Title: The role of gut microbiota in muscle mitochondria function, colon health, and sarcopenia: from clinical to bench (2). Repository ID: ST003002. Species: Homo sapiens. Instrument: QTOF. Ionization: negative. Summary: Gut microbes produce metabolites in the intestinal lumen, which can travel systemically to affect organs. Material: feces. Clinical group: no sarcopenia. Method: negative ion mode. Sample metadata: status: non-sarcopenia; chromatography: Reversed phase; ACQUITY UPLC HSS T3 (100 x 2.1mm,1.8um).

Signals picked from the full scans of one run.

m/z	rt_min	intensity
241.144	4.51	4.1e2
287.149	4.51	3.7e2
245.895	4.51	3.3e2
194.956	4.51	2.9e2
222.952	4.51	1.0e3
199.763	4.51	2.8e2
209.948	4.52	1.4e3
361.222	4.52	8.0e2
198.907	4.53	4.4e2
253.827	4.53	3.3e2
530.258	4.54	8.5e2
484.026	4.54	4.3e2
533.310	4.55	1.2e3
355.168	4.55	1.1e3
160.106	4.55	5.5e2
187.861	4.55	4.4e2
184.877	4.55	3.0e2
343.212	4.56	9.0e2
197.903	4.56	5.3e2
599.287	4.56	5.3e2
377.149	4.56	4.0e2
637.285	4.56	2.9e2
168.888	4.57	2.4e2
347.160	4.58	6.1e2
273.170	4.58	5.2e2
355.897	4.59	6.3e2
684.336	4.59	5.2e2
315.133	4.59	3.5e2
293.034	4.60	1.1e3
329.102	4.60	5.7e2
347.243	4.60	5.5e2
271.191	4.60	5.2e2
298.983	4.60	4.9e2
217.851	4.60	4.3e2
285.964	4.60	4.0e2
330.980	4.60	3.2e2
296.008	4.61	1.2e3
277.920	4.61	1.0e3
369.065	4.61	9.3e2
193.004	4.61	7.7e2
254.994	4.61	7.5e2
372.040	4.61	6.7e2
291.088	4.61	6.3e2
268.989	4.61	5.2e2
445.096	4.61	4.7e2
271.964	4.61	4.0e2
345.020	4.61	3.3e2
99.082	4.61	3.2e2
377.996	4.61	3.0e2
357.140	4.61	2.8e2
353.127	4.61	1.0e3
299.881	4.61	6.4e2
415.117	4.61	6.1e2
201.113	4.61	3.9e2
257.166	4.62	1.0e3
355.142	4.62	6.1e2
315.179	4.62	4.8e2
305.150	4.62	4.4e2
195.000	4.62	3.8e2
319.930	4.62	3.5e2
466.290	4.62	3.2e2
361.222	4.63	7.9e2
345.227	4.63	6.3e2
279.917	4.63	5.2e2
256.822	4.63	4.1e2
621.327	4.64	9.2e2
245.139	4.64	7.0e2
386.160	4.64	5.4e2
201.802	4.65	9.6e2
445.189	4.65	7.5e2
399.184	4.65	7.5e2
170.884	4.65	5.0e2
113.989	4.66	3.5e2
258.818	4.66	3.4e2
201.889	4.66	3.2e2
223.841	4.66	6.7e2
659.189	4.66	5.2e2
144.045	4.67	1.2e3
267.160	4.67	1.1e3
295.118	4.67	9.4e2
503.241	4.67	8.7e2
527.285	4.67	7.8e2
132.046	4.67	7.0e2
128.051	4.67	5.5e2
146.061	4.67	4.2e2
533.310	4.67	3.8e2
174.056	4.68	8.6e2
389.123	4.68	7.1e2
826.411	4.68	6.9e2
469.280	4.68	3.7e2
297.097	4.69	1.3e3
330.155	4.69	3.2e2
201.025	4.69	3.1e2
676.293	4.70	8.0e2
625.320	4.70	6.6e2
613.299	4.70	5.8e2
629.291	4.70	5.6e2
711.264	4.70	4.8e2
649.269	4.70	3.9e2
173.013	4.70	3.7e2
